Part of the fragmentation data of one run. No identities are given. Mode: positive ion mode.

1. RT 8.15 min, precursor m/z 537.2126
m/z | I
--- | ---
129.9798 | 80
158.9081 | 63
161.1186 | 65
173.0800 | 88
184.9415 | 60
188.0782 | 95
200.1445 | 45
224.8798 | 42
235.8353 | 42
283.2619 | 62
313.1523 | 50
313.3243 | 67
336.7844 | 42
337.2338 | 47
356.9808 | 53
375.7950 | 60
381.7057 | 47
385.1821 | 87
391.2801 | 42
408.7781 | 48
425.1966 | 58
486.2028 | 63
490.2618 | 65
495.3013 | 100
500.6815 | 57
510.8507 | 82
534.2802 | 60
534.3229 | 57

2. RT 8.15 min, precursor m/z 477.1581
m/z | I
--- | ---
109.0739 | 30
116.0534 | 45
128.1483 | 49
172.1047 | 42
174.1158 | 38
184.8913 | 100
253.0687 | 36
260.1373 | 31
333.1981 | 40
337.2411 | 34
344.8900 | 39
347.1780 | 45
362.2762 | 5
366.1961 | 44
371.1564 | 63
403.2679 | 34
417.2895 | 38
430.2678 | 46
438.1016 | 41
440.3039 | 12
474.3504 | 67
475.3063 | 40
475.3763 | 36

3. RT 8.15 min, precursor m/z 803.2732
m/z | I
--- | ---
148.0776 | 63
162.0192 | 40
171.0125 | 52
189.0155 | 55
189.0840 | 49
192.9376 | 47
226.9499 | 45
247.1263 | 41
250.0006 | 49
271.1392 | 58
289.2401 | 42
357.0485 | 41
371.1564 | 43
392.8717 | 40
394.3371 | 43
399.2810 | 42
403.2119 | 62
413.1113 | 56
413.2553 | 100
429.2981 | 67
431.1434 | 43
509.3314 | 49
572.3831 | 55
588.3787 | 43
633.8672 | 40
686.4442 | 41
734.5565 | 50
781.5118 | 42

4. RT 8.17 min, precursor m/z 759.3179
m/z | I
--- | ---
107.9732 | 5
184.8877 | 6
198.9724 | 7
200.1026 | 6
214.1212 | 6
216.1472 | 5
225.0354 | 7
226.9533 | 8
242.9303 | 6
246.1172 | 6
251.1541 | 6
279.1552 | 9
305.1666 | 5
329.2504 | 6
344.2109 | 6
391.2810 | 100
392.2824 | 12
421.2258 | 6
426.2076 | 6
462.2292 | 5
471.2847 | 10
473.8070 | 6
574.3720 | 6
698.4774 | 5
699.4824 | 5
728.0185 | 6
757.4341 | 9
757.5103 | 8

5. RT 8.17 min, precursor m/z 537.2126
m/z | I
--- | ---
100.8822 | 100
201.8152 | 83
237.9647 | 69
262.8600 | 71
265.9459 | 92
290.1553 | 65
304.1140 | 73
319.7873 | 90
335.9054 | 87
338.7859 | 52
349.2696 | 77
369.1965 | 60
381.2166 | 94
384.2108 | 92
389.3501 | 83
415.9405 | 50
425.2015 | 40
436.9950 | 42
464.6929 | 42
495.2728 | 50
495.5519 | 52
498.3337 | 54
515.3690 | 65
534.3318 | 96
534.4146 | 77
534.4456 | 69
535.2523 | 38
535.3582 | 52

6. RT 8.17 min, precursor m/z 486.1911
m/z | I
--- | ---
129.9846 | 12
177.1070 | 9
184.8904 | 9
187.9994 | 11
208.1351 | 9
208.8737 | 10
212.8998 | 10
230.1246 | 9
230.1578 | 7
262.1075 | 45
263.1053 | 8
288.0673 | 7
309.0206 | 10
374.1193 | 7
374.2262 | 100
374.3464 | 9
375.2352 | 33
376.2200 | 11
391.2690 | 9
391.2965 | 12
415.1493 | 7
442.8266 | 7
445.2592 | 8
467.1632 | 13
483.2806 | 10
483.3465 | 7
483.8674 | 10
484.2834 | 15

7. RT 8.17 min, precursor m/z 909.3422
m/z | I
--- | ---
128.9474 | 48
135.0015 | 48
141.0502 | 49
158.9586 | 59
159.1193 | 49
185.9447 | 49
226.9487 | 87
227.9559 | 47
241.9882 | 47
246.1422 | 57
257.0838 | 48
265.9572 | 69
273.1359 | 46
299.1642 | 66
331.1547 | 47
345.1605 | 49
345.3487 | 49
368.8983 | 49
387.2088 | 49
394.8202 | 61
447.2099 | 57
492.8220 | 49
523.3670 | 52
537.3893 | 100
641.0894 | 47
737.5222 | 55
839.1743 | 53
905.6188 | 91

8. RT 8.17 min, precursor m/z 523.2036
m/z | I
--- | ---
115.0231 | 23
135.0038 | 25
138.1273 | 21
157.0847 | 23
175.1498 | 28
184.8907 | 25
185.1151 | 27
185.8904 | 31
198.1507 | 26
253.8772 | 20
257.0200 | 20
268.2960 | 20
296.3240 | 29
325.0657 | 25
329.1404 | 22
341.3073 | 20
369.1957 | 31
373.8614 | 20
386.8251 | 23
442.3451 | 32
450.9341 | 20
481.1132 | 28
481.2790 | 100
481.7813 | 26
482.2806 | 32
483.2892 | 23
520.4464 | 23
521.3011 | 25

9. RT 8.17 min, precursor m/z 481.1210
m/z | I
--- | ---
134.0974 | 100
148.1118 | 90
162.9862 | 64
163.1158 | 46
167.1001 | 53
172.1155 | 41
176.1059 | 69
189.9391 | 40
194.1128 | 52
195.1264 | 58
203.8674 | 43
204.1030 | 39
212.1164 | 39
216.1003 | 43
222.1111 | 90
235.0447 | 47
237.2376 | 41
240.0323 | 41
241.1344 | 59
243.9333 | 43
247.1581 | 42
262.8116 | 52
291.1121 | 57
298.2457 | 52
307.1830 | 40
353.0888 | 46
391.1902 | 43
436.2506 | 45

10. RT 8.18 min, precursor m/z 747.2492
m/z | I
--- | ---
251.0872 | 3
269.1027 | 2
315.0521 | 2
387.2044 | 3
627.4500 | 3
631.4241 | 3
653.3112 | 2
654.3207 | 3
693.3444 | 21
694.3469 | 5
695.3401 | 4
709.3784 | 100
710.3828 | 24
711.3788 | 13

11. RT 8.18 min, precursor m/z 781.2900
m/z | I
--- | ---
122.0936 | 38
158.9518 | 48
175.9514 | 36
182.8932 | 39
195.0948 | 43
218.9123 | 63
301.1537 | 46
321.2553 | 40
324.2732 | 35
337.3551 | 42
353.1786 | 35
391.2791 | 59
413.2637 | 92
414.2698 | 100
434.3322 | 48
449.2578 | 42
520.9370 | 36
572.4180 | 45
612.3022 | 40
620.4558 | 35
698.5247 | 50
735.4913 | 39
760.5847 | 39
777.6067 | 41
779.0448 | 36
779.4059 | 45
779.5015 | 53
779.5893 | 37

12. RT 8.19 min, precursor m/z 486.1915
m/z | I
--- | ---
111.0786 | 8
146.0768 | 8
149.1186 | 8
161.1516 | 7
167.9939 | 7
169.8823 | 6
176.1863 | 9
196.9113 | 7
215.1211 | 6
223.2295 | 8
249.1613 | 9
262.1054 | 29
320.8983 | 7
322.2546 | 6
340.0983 | 9
350.3711 | 6
369.1273 | 7
369.8427 | 6
369.9077 | 7
374.0842 | 9
374.2280 | 100
375.2296 | 34
376.2301 | 14
383.8633 | 7
436.8240 | 12
467.3520 | 7
479.2591 | 9
483.3679 | 14

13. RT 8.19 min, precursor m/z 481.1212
m/z | I
--- | ---
95.0459 | 46
107.9648 | 33
110.0615 | 50
122.1054 | 44
123.0983 | 40
123.1182 | 31
125.0581 | 36
134.0917 | 37
136.1740 | 48
140.1391 | 37
148.1071 | 37
158.9710 | 33
159.0865 | 35
166.1167 | 40
167.1051 | 54
176.1054 | 100
192.1728 | 32
194.1256 | 31
207.0968 | 32
222.1107 | 46
277.8463 | 48
297.0471 | 41
344.1256 | 32
387.9098 | 35
413.2694 | 63
441.3030 | 40
478.7712 | 37
479.4203 | 34

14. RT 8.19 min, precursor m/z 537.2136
m/z | I
--- | ---
97.0020 | 82
129.9822 | 69
159.0789 | 76
184.8848 | 80
185.0797 | 98
188.0592 | 92
195.1974 | 100
197.1040 | 61
204.9770 | 90
223.0601 | 61
224.8800 | 69
246.1263 | 86
249.1298 | 71
265.0650 | 63
283.1495 | 69
284.2961 | 63
353.1259 | 80
369.2076 | 88
379.2292 | 61
396.1972 | 82
397.2993 | 82
427.3419 | 73
472.3477 | 61
477.4961 | 84
502.3845 | 76
533.1725 | 67
533.8528 | 100
535.3104 | 69

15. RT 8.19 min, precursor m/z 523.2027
m/z | I
--- | ---
184.8875 | 44
185.8902 | 30
190.9772 | 32
200.8576 | 20
219.9705 | 31
252.8790 | 31
302.0417 | 18
310.0918 | 25
332.1403 | 21
336.2370 | 30
351.1091 | 23
355.1821 | 24
356.1844 | 21
369.2069 | 31
370.1889 | 32
389.1730 | 23
409.2131 | 26
413.2370 | 20
425.4022 | 20
481.2822 | 100
482.2767 | 51
483.2804 | 24
488.8178 | 39
499.2978 | 36
500.2188 | 34
520.3914 | 25
521.3362 | 25
521.4634 | 28

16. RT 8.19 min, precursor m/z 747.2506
m/z | I
--- | ---
223.0898 | 2
251.0874 | 5
269.1016 | 4
333.0620 | 2
387.2081 | 3
653.3138 | 6
654.3011 | 2
655.2944 | 2
688.4601 | 2
693.3465 | 17
694.3514 | 6
709.3779 | 100
710.3824 | 31
711.3779 | 12
745.5390 | 3

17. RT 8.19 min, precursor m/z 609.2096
m/z | I
--- | ---
149.0432 | 53
158.9635 | 51
184.8868 | 94
232.1274 | 50
242.9518 | 56
283.2654 | 45
310.3091 | 45
315.1839 | 56
329.7867 | 55
341.2812 | 55
346.9706 | 50
352.9015 | 54
371.1605 | 85
373.1071 | 56
379.9001 | 54
385.1707 | 45
393.3263 | 53
402.9645 | 45
453.3205 | 58
477.2743 | 49
506.7882 | 54
516.3132 | 46
577.3835 | 50
578.2128 | 46
606.3919 | 66
606.4330 | 70
606.8723 | 54
607.4095 | 100

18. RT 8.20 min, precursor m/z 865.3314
m/z | I
--- | ---
129.9890 | 67
135.0021 | 65
158.9642 | 75
161.0379 | 82
216.9172 | 65
245.0814 | 72
279.0917 | 67
286.9533 | 82
293.1086 | 80
293.2176 | 68
302.3462 | 72
327.8883 | 87
371.0720 | 83
371.1759 | 100
373.1609 | 70
399.2256 | 87
402.2856 | 75
411.8868 | 73
431.2925 | 97
477.3091 | 83
588.2536 | 85
681.7927 | 72
697.9559 | 75
715.7775 | 72
802.6291 | 67
861.5959 | 68
862.5385 | 68
863.1071 | 68

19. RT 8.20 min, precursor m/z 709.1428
m/z | I
--- | ---
177.1439 | 43
200.9789 | 44
243.9424 | 50
262.1471 | 51
287.1287 | 37
311.3056 | 47
335.8284 | 37
340.1901 | 40
397.3231 | 40
421.1968 | 39
436.2917 | 40
449.2869 | 42
477.3221 | 39
519.3250 | 39
550.6714 | 53
552.3260 | 39
565.1315 | 44
572.3984 | 38
575.4308 | 41
595.3661 | 41
640.5295 | 45
655.3760 | 38
656.3977 | 54
668.4457 | 37
705.0618 | 38
705.5110 | 100
706.5034 | 45
707.4747 | 69

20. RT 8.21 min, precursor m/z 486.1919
m/z | I
--- | ---
123.0980 | 4
136.8317 | 5
159.1413 | 7
198.9914 | 5
213.1751 | 6
216.9167 | 5
224.7482 | 4
231.2392 | 5
232.0389 | 5
237.0315 | 5
244.0907 | 5
250.2079 | 5
262.1019 | 27
263.1114 | 5
265.0629 | 5
293.6977 | 5
307.2518 | 6
321.1217 | 6
374.1681 | 6
374.2257 | 100
374.2673 | 9
375.2233 | 35
376.2274 | 5
444.1161 | 4
461.2227 | 5
461.4151 | 6
483.3624 | 5
484.3775 | 5

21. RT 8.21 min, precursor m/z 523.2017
m/z | I
--- | ---
184.8921 | 100
185.9821 | 64
186.8949 | 62
213.1838 | 45
224.1399 | 54
252.8784 | 52
267.0545 | 61
270.3113 | 55
298.3479 | 39
353.2373 | 49
369.1876 | 58
370.1990 | 46
370.2400 | 49
370.3128 | 45
371.1661 | 49
377.2040 | 41
395.8755 | 41
403.7990 | 41
404.1190 | 42
404.1750 | 46
481.2875 | 41
482.2978 | 48
483.2356 | 42
493.2049 | 67
509.4025 | 52
521.3032 | 55
521.3896 | 42
521.4898 | 46

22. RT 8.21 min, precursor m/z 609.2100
m/z | I
--- | ---
151.0395 | 56
184.8894 | 96
208.1631 | 44
227.1355 | 44
230.1661 | 44
258.1435 | 44
264.1191 | 48
271.9193 | 59
276.1671 | 44
284.2719 | 47
285.0208 | 54
294.3461 | 55
299.0530 | 45
309.2820 | 60
320.8584 | 67
357.1533 | 41
369.2029 | 50
372.2226 | 40
400.9923 | 49
421.0039 | 46
510.2474 | 40
548.3841 | 43
554.8582 | 68
564.3403 | 40
576.8818 | 40
606.8981 | 100
607.4395 | 54
607.5821 | 48

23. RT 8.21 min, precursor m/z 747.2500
m/z | I
--- | ---
187.0721 | 3
205.0848 | 4
233.0788 | 2
251.0889 | 5
269.1024 | 4
315.0625 | 2
387.2068 | 2
447.1509 | 2
575.3569 | 2
631.4192 | 3
632.4273 | 2
637.2853 | 2
653.3062 | 3
654.3217 | 3
693.3481 | 16
694.3416 | 6
695.3488 | 2
709.3762 | 100
710.3771 | 37
711.3735 | 15
745.5532 | 2

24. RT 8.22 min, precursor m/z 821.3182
m/z | I
--- | ---
137.1113 | 52
162.1254 | 59
221.9611 | 47
227.9551 | 56
243.9369 | 59
311.2909 | 46
346.7956 | 56
379.9264 | 49
381.2815 | 49
400.2394 | 46
421.2040 | 46
465.3223 | 46
472.5630 | 46
475.1841 | 47
477.3365 | 67
483.2805 | 56
486.3708 | 48
487.3657 | 51
529.0890 | 49
605.6654 | 48
699.7643 | 54
712.0693 | 51
738.5417 | 53
751.5143 | 59
796.4874 | 48
810.2347 | 57
817.0529 | 47
819.5803 | 100

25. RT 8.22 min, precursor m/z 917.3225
m/z | I
--- | ---
261.1076 | 43
268.1778 | 28
273.0771 | 41
287.0916 | 97
293.1045 | 43
305.1037 | 54
318.1689 | 28
321.1972 | 32
333.0952 | 40
334.0901 | 27
351.1044 | 100
352.1029 | 47
454.3455 | 32
473.2901 | 28
523.3710 | 41
524.3826 | 29
559.2644 | 29
633.3555 | 40
657.9524 | 31
745.4704 | 34
747.4730 | 36
857.5917 | 96
858.6008 | 44
859.6063 | 43
914.6375 | 34
914.6755 | 39
915.6273 | 52
915.6609 | 47

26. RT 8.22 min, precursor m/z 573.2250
m/z | I
--- | ---
107.9666 | 44
109.0738 | 53
111.9759 | 72
131.0916 | 58
144.0772 | 44
151.1300 | 61
158.9631 | 44
173.1505 | 44
177.0561 | 44
179.0266 | 55
211.1342 | 47
216.0938 | 47
221.1139 | 44
230.9972 | 45
247.1041 | 71
250.9925 | 47
329.0996 | 58
331.2290 | 88
333.2467 | 58
348.1386 | 74
359.2415 | 47
371.1661 | 46
377.2350 | 44
409.1374 | 44
429.2645 | 49
446.3923 | 45
461.3058 | 68
571.3992 | 100

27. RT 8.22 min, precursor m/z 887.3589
m/z | I
--- | ---
116.0496 | 21
127.9387 | 30
128.9515 | 23
173.0667 | 22
174.9412 | 25
184.8817 | 20
219.0736 | 23
226.9522 | 39
265.0094 | 29
265.9693 | 21
288.1474 | 23
329.2405 | 28
445.0981 | 22
454.8547 | 28
505.2112 | 26
534.8316 | 21
551.2821 | 39
553.9631 | 23
575.2816 | 24
636.4595 | 21
645.3953 | 23
663.4102 | 30
664.4022 | 53
775.5261 | 100
776.5264 | 51
821.6109 | 25
861.5506 | 26
884.6065 | 31

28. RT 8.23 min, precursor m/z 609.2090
m/z | I
--- | ---
107.9669 | 53
122.0956 | 100
148.8198 | 49
149.0457 | 84
150.0460 | 50
150.0972 | 64
161.0960 | 50
166.1006 | 71
171.1272 | 90
185.0012 | 50
203.0954 | 50
216.1294 | 52
221.0966 | 50
222.0862 | 46
236.1442 | 60
261.0558 | 47
270.2913 | 52
276.1668 | 53
285.0194 | 60
322.1608 | 59
323.1591 | 47
336.1737 | 53
401.1925 | 51
442.2302 | 47
483.2716 | 61
606.4188 | 87
606.5037 | 50
607.4199 | 78

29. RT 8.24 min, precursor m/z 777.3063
m/z | I
--- | ---
107.9674 | 50
189.1635 | 56
199.0677 | 49
221.0789 | 52
225.1099 | 62
226.9535 | 100
235.1299 | 51
253.8706 | 65
264.1682 | 49
280.1568 | 57
351.9152 | 57
357.0733 | 55
371.1514 | 59
444.3058 | 64
463.3077 | 51
545.3600 | 50
550.4146 | 52
553.3002 | 58
576.8832 | 62
592.3397 | 51
628.7270 | 62
689.5370 | 50
693.4676 | 51
701.4700 | 57
740.0098 | 50
774.0413 | 77
775.5270 | 88
775.5389 | 86

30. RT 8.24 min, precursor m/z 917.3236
m/z | I
--- | ---
212.0785 | 35
215.1162 | 38
225.0412 | 42
226.9547 | 33
247.0956 | 33
264.1424 | 33
287.0937 | 35
293.1007 | 54
305.0980 | 77
306.1016 | 34
311.1086 | 40
333.0998 | 70
351.1085 | 100
408.1670 | 37
414.2653 | 35
459.8954 | 37
462.8109 | 34
470.1011 | 33
547.3465 | 34
745.4881 | 83
746.4797 | 46
805.4973 | 43
857.6078 | 64
858.6122 | 54
859.6266 | 42
914.6655 | 39
915.6411 | 46
915.6929 | 38

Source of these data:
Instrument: maXis
Sample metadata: method: Bruker maXis qTOF, positive ESI, C18 reversed phase LC-MS/MS; run type: standard
Data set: NIH Natural Products Library
Repository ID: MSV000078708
